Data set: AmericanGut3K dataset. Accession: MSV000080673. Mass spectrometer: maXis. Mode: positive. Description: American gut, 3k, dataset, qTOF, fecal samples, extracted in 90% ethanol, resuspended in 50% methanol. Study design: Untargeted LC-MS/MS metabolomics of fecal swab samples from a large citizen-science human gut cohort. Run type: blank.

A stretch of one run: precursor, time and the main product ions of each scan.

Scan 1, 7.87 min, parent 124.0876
123.086 12
123.115 4
124.036 16
124.086 100
124.115 5

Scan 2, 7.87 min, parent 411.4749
109.099 16
119.079 11
144.954 26
209.168 18
215.103 13
243.302 13
409.347 12
411.476 100

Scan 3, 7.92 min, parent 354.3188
75.020 9
77.004 19
85.099 7
95.014 9
113.075 20
117.069 16
131.087 11
140.056 9
147.083 7
159.119 8
162.138 10
177.163 13
205.103 8
227.127 8
251.280 8
253.287 8
265.952 7
294.268 7
295.278 11
310.318 9
311.269 13
313.245 10
313.287 23
313.317 12
331.299 100
332.310 14
333.298 8
354.316 52

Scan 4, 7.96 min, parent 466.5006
99.072 82
119.087 79
155.137 73
183.985 70
197.025 58
209.187 61
214.212 73
223.129 76
225.037 91
227.179 70
275.960 55
279.793 61
384.741 64
423.338 88
440.265 100
449.002 52
464.519 82

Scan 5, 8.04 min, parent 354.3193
89.038 7
99.048 8
99.061 7
101.040 7
107.051 7
113.078 12
125.094 7
129.078 11
131.079 8
133.963 8
147.084 9
171.119 10
227.209 5
251.272 7
258.141 9
293.262 7
303.267 9
311.257 6
313.292 19
314.290 6
331.301 100
332.283 10
332.325 7
333.303 8
340.840 12
349.316 8
351.805 8
354.323 30

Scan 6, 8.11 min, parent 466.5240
147.115 60
243.046 80
267.286 63
287.203 45
292.309 50
334.340 85
340.365 60
347.228 50
364.883 73
365.069 40
379.310 68
407.247 43
430.405 68
464.308 80
464.517 100

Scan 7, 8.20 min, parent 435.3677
98.984 100
116.997 4
157.117 4
164.983 4
166.985 2
179.967 2
199.003 4
213.004 3
225.097 2
227.175 3
229.002 6
267.093 7
325.095 3
372.813 3
433.290 11
433.368 2

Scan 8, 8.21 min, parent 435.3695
80.972 3
87.045 3
97.098 3
98.956 2
98.983 100
116.994 12
154.939 2
164.991 4
179.007 4
180.984 3
198.985 4
210.990 3
212.997 4
235.054 3
237.193 4
267.167 2
268.174 2
283.254 3
283.272 3
297.109 3
341.281 2
356.176 3
377.323 3
417.346 2
418.410 3
433.025 3
433.240 3
433.303 11

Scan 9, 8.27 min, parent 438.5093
87.043 12
98.983 100
121.100 5
203.123 5
227.196 6
251.000 6
304.811 5
319.184 5
408.253 11
435.158 6
436.491 8

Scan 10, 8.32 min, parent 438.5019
98.982 100
109.099 7
116.989 4
176.066 7
177.141 8
195.155 5
196.989 4
199.171 8
227.119 7
254.032 6
268.177 6
269.169 6
347.234 11
379.252 6
395.266 7
438.502 77

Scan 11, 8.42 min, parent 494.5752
85.099 33
98.983 100
99.078 21
175.073 16
178.123 14
180.989 16
185.133 25
195.117 18
240.236 28
247.096 15
295.005 26
297.258 16
355.147 27
357.145 18
365.793 21
449.279 20
475.299 21
491.473 19
492.549 27

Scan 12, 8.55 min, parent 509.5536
87.043 27
99.085 21
99.113 8
163.903 8
175.137 12
204.147 14
233.974 10
256.265 48
266.941 8
284.217 8
284.267 8
284.291 10
340.849 10
376.121 8
397.108 13
421.223 11
438.511 8
504.894 8
506.569 11
507.322 21
509.549 100

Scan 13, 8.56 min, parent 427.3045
117.086 7
165.096 4
175.128 14
187.110 5
205.126 6
234.101 8
239.106 12
319.293 5
359.029 7
372.376 5
381.305 5
407.290 4
424.478 7
425.287 4
425.359 9
427.304 100

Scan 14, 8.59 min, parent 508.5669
89.060 43
98.985 43
108.087 66
117.089 34
138.110 43
157.122 43
170.931 37
179.207 31
185.092 54
210.947 38
216.166 47
227.198 57
233.170 46
254.281 37
256.263 88
257.275 46
282.281 63
284.266 29
284.306 47
291.210 35
293.097 28
381.330 37
421.228 31
487.393 41
488.369 29
505.324 34
506.322 32
506.567 100

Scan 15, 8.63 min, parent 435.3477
85.101 2
98.056 2
98.983 100
101.096 2
116.993 2
133.013 1
164.982 2
164.997 2
176.984 2
179.001 4
181.968 2
185.998 2
194.999 2
197.012 2
198.996 3
199.050 2
210.993 3
214.240 2
229.013 3
230.998 2
245.130 2
267.170 6
284.257 2
297.096 2
329.159 2
334.233 2
433.295 12
433.345 3

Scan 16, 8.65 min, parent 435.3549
80.976 2
85.102 2
98.983 100
108.085 2
108.957 1
116.991 3
123.080 2
164.982 1
177.112 2
180.979 2
182.992 2
186.223 3
194.999 4
196.998 3
198.990 4
199.166 2
199.989 2
210.990 2
215.001 2
217.004 2
265.074 2
267.166 4
351.180 1
375.180 2
379.213 2
421.200 2
431.856 3
433.293 11

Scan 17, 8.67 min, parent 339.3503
79.055 64
97.059 53
97.103 82
100.075 53
139.105 47
142.955 40
149.126 64
268.260 49
282.273 60
284.271 49
296.281 51
296.329 60
297.141 44
319.780 36
321.313 100
337.259 42

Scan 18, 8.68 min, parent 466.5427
133.056 46
133.085 38
135.120 47
177.113 50
180.100 26
209.011 43
211.146 34
214.253 43
269.864 29
277.278 26
288.009 32
298.085 24
302.061 37
314.190 34
405.277 28
407.191 28
407.235 35
408.057 43
417.222 31
421.331 28
435.288 37
437.342 28
447.403 38
464.516 100

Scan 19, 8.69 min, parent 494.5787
87.035 35
98.984 100
111.072 35
196.076 50
217.184 60
234.155 29
242.282 31
252.092 40
270.317 29
271.202 44
275.805 51
282.819 26
309.260 56
309.807 69
319.146 43
381.159 40
438.493 32
447.237 32
450.384 40
450.826 46
451.105 32
492.338 40
492.551 75

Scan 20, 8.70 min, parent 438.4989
80.973 3
87.044 6
98.983 100
100.989 7
116.996 2
117.098 3
125.122 4
179.052 4
199.167 3
203.121 6
227.200 4
253.118 3
267.153 3
268.153 4
268.173 6
298.127 4
370.126 3
381.170 2
394.363 2
408.739 3
429.475 6
436.358 2
436.439 2
436.491 4
438.501 84

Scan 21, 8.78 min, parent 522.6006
101.054 8
135.078 7
135.116 7
190.899 17
190.997 10
191.894 5
203.177 12
216.166 8
223.064 6
268.223 6
270.306 9
288.839 5
302.057 6
329.181 6
358.813 5
365.313 5
443.843 7
493.158 7
501.322 6
509.423 5
520.527 7
520.573 7
522.600 100

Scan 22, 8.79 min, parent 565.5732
79.049 9
112.104 6
175.136 9
177.105 9
192.899 9
210.818 5
220.971 12
271.150 16
281.299 7
282.280 100
282.328 8
283.272 6
287.239 8
299.314 16
300.285 7
310.275 9
310.307 27
310.338 12
311.306 20
327.338 15
387.756 9
421.136 7
509.438 7
562.313 13
562.461 5
563.026 5
563.346 14
563.506 12

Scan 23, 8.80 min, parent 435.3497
87.045 1
98.962 2
98.983 100
100.986 1
113.131 1
116.995 3
161.998 1
162.967 1
180.001 2
180.981 1
181.002 2
182.995 2
196.976 1
197.014 7
198.012 2
198.991 4
214.019 2
217.196 1
228.999 4
231.019 1
247.005 2
267.082 2
267.170 11
268.173 2
285.181 1
334.131 1
373.188 2
433.293 14

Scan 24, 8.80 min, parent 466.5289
123.081 3
147.111 4
166.062 3
177.164 6
184.118 5
195.122 5
196.995 2
208.914 2
226.039 3
227.197 4
228.205 3
255.232 4
283.172 4
298.896 5
300.056 3
407.235 3
420.149 4
429.209 4
449.380 2
457.027 5
463.289 3
464.286 3
464.518 6
466.533 100

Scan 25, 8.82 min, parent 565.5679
83.052 14
101.057 9
190.902 10
237.066 7
270.803 7
280.949 8
281.293 22
282.278 54
283.265 11
283.289 13
284.284 13
299.297 19
301.103 7
309.332 24
310.311 80
311.312 42
328.348 9
435.287 8
444.011 9
489.742 9
507.552 9
550.227 9
553.518 8
554.936 16
562.410 9
563.359 17
563.506 12
565.571 100

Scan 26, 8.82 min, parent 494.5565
87.042 42
93.071 28
98.983 100
117.096 24
140.069 26
175.148 18
223.111 22
256.257 24
261.165 28
283.063 14
333.167 14
408.318 22
414.214 25
419.212 17
435.346 25
437.219 20
449.247 23
457.080 13
475.403 13
492.341 38
492.556 50

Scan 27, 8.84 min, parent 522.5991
87.045 7
133.085 6
190.899 11
254.105 8
299.059 6
300.066 7
331.838 6
345.198 7
385.173 5
389.377 6
439.318 6
477.819 6
519.565 4
520.546 9
522.601 100

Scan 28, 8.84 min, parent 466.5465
89.045 28
225.047 37
242.245 43
242.275 25
283.168 46
297.081 22
327.340 39
329.823 34
335.251 51
341.167 54
395.232 26
463.479 34
464.515 100

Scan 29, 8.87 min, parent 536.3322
87.037 14
118.093 10
190.168 10
228.203 15
237.221 9
253.040 11
281.274 8
281.295 12
282.279 100
283.282 17
293.208 6
299.099 10
299.306 19
300.301 18
307.121 7
308.104 7
309.103 14
310.102 6
310.306 8
311.287 9
315.259 9
363.176 6
461.260 7
475.279 8
478.289 14
503.342 8
533.360 12
534.562 7

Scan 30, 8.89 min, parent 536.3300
87.041 23
116.072 8
176.996 8
196.909 6
200.075 8
208.867 6
227.198 9
281.296 7
282.278 100
283.281 9
284.296 14
285.003 14
299.310 6
300.302 8
309.099 20
310.106 7
329.168 8
356.062 7
365.174 7
368.730 7
370.816 6
394.425 11
421.232 12
478.299 11
479.322 7
533.520 7
533.558 8
534.575 6

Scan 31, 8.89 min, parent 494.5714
89.061 8
98.982 10
140.069 7
227.208 5
238.253 7
242.276 5
261.251 5
265.982 6
284.344 12
284.814 6
289.292 4
313.699 9
327.196 8
361.123 6
363.162 5
393.199 6
421.228 5
468.685 6
477.288 6
477.497 5
478.449 7
492.535 19
492.570 15
494.569 100

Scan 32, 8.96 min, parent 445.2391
123.114 11
180.066 10
180.919 9
190.901 7
209.199 9
283.146 8
317.246 8
325.228 6
399.229 9
442.523 6
442.933 8
443.328 33
445.244 100

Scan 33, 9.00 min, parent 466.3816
133.086 34
166.120 60
177.106 37
181.874 26
208.878 42
209.130 49
227.196 31
239.141 42
263.110 29
267.145 38
267.980 40
315.317 32
381.358 46
463.309 65
463.484 40
464.529 100
466.375 71

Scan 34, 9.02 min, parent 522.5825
98.985 30
168.914 19
173.131 23
190.901 100
221.190 29
224.221 31
225.044 26
227.199 18
253.101 17
283.038 23
293.840 28
311.293 17
400.215 25
415.206 22
432.380 20
445.737 22
465.222 26
496.828 26
505.466 24
506.484 26
519.260 21
520.579 89

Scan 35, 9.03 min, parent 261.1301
117.086 10
175.104 5
243.044 8
246.052 5
261.130 100

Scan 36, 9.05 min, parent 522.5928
115.072 50
133.086 46
133.109 61
162.902 26
179.114 32
190.901 100
208.914 31
262.181 39
281.046 26
298.221 25
319.304 28
345.978 79
365.187 26
462.350 37
467.526 33
478.821 22
501.397 40
503.533 42
519.334 35
519.560 99
520.533 96

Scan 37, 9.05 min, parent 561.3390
87.045 3
101.095 2
117.089 3
123.090 3
124.085 3
151.109 2
175.129 3
192.899 2
202.886 2
256.260 2
281.287 10
282.278 100
282.805 2
283.284 7
299.306 12
306.831 3
309.333 2
310.266 3
310.309 83
311.310 4
321.216 2
327.337 5
423.196 2
427.239 2
457.281 2
458.269 2
559.298 2
559.386 12

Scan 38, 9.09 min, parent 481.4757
87.040 28
98.983 11
101.070 15
215.207 23
225.167 14
225.230 39
226.213 71
227.214 23
241.880 14
242.294 13
244.247 13
269.234 15
281.301 12
282.269 16
299.302 20
310.314 14
401.403 14
437.338 14
451.221 13
458.749 22
461.462 13
463.462 18
465.374 17
478.521 16
479.209 16
479.317 26
479.521 13
481.479 100

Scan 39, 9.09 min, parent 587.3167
87.044 74
125.959 60
140.108 51
154.081 100
189.131 46
226.158 33
249.125 56
285.952 47
288.975 39
310.310 35
311.304 65
367.131 61
381.240 46
397.136 49
403.238 39
412.276 35
420.128 42
475.172 79
528.591 32
531.236 44
532.254 61
558.025 75
566.503 46
584.417 58
585.239 39
585.422 33
585.537 70
587.313 33

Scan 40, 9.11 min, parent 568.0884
99.079 1
108.086 1
117.089 2
175.134 1
204.167 2
273.199 1
281.295 16
282.074 1
282.278 100
283.283 26
284.284 4
299.305 25
300.304 3
309.325 10
310.310 95
311.311 17
312.320 4
327.296 3
327.336 19
328.340 5
329.352 1
563.516 1
565.189 1
565.335 2
565.485 2
565.568 88
566.430 1
566.567 38

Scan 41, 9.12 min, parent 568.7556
95.086 1
164.912 1
279.308 1
281.294 9
282.169 1
282.278 100
283.281 27
284.290 3
287.956 1
299.218 2
299.305 10
300.266 1
300.306 6
309.324 12
310.252 3
310.309 90
311.313 23
312.323 7
313.321 3
327.338 12
328.345 3
331.237 1
548.560 1
565.189 1
565.565 56
566.337 2
566.572 49
566.692 1

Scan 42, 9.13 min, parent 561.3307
112.043 4
117.092 4
124.087 5
168.207 5
190.900 3
235.289 4
243.286 3
281.295 10
282.189 5
282.278 100
283.284 6
299.272 9
299.309 8
300.306 7
309.329 4
310.309 99
311.306 4
327.339 12
419.394 4
448.283 4
457.276 9
459.287 4
513.512 4
515.322 4
516.325 10
559.381 37
559.518 12
561.326 35

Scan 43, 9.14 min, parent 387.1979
133.086 13
143.018 10
173.127 11
178.164 9
234.228 6
283.149 12
295.193 8
304.307 7
307.110 5
329.008 6
341.200 21
342.196 7
352.795 7
355.072 7
366.379 11
385.258 12
385.294 23
387.196 100

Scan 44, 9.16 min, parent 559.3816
87.046 16
115.075 10
117.091 12
124.087 40
164.923 10
175.141 16
203.128 21
223.106 10
233.166 13
247.181 14
271.286 10
275.196 12
282.274 11
308.293 10
308.839 16
312.284 11
442.286 13
442.313 14
444.305 12
487.693 10
515.332 23
516.313 11
524.447 12
533.358 13
556.374 17
556.571 14
557.377 16
559.380 100

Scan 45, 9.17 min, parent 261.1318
175.060 9
232.034 10
244.187 12
261.129 100

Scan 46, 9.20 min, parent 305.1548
80.058 11
91.053 10
129.072 8
145.063 10
211.128 9
218.107 7
243.959 11
287.937 5
305.155 100

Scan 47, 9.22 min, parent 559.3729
87.042 47
117.089 53
200.975 55
239.149 36
262.182 47
310.298 47
393.123 29
457.284 33
503.302 42
509.156 40
515.305 31
556.355 40
556.405 31
556.536 40
557.381 100

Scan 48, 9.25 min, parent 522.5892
164.026 7
179.176 5
188.903 7
190.901 36
227.023 5
271.203 7
271.322 6
283.261 5
359.106 7
391.216 11
440.834 5
479.527 4
504.085 6
520.559 6
522.595 100

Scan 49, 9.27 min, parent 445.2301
99.079 25
117.090 19
133.081 22
163.111 16
167.068 17
231.003 18
251.123 15
329.885 14
341.193 16
399.239 64
403.263 16
443.323 100

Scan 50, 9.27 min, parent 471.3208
149.132 71
162.908 53
199.133 35
265.137 53
393.719 100
469.348 33

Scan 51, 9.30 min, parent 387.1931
226.020 6
263.254 7
283.145 9
304.317 10
341.186 9
366.960 8
385.137 6
385.255 37
385.365 7
387.198 100
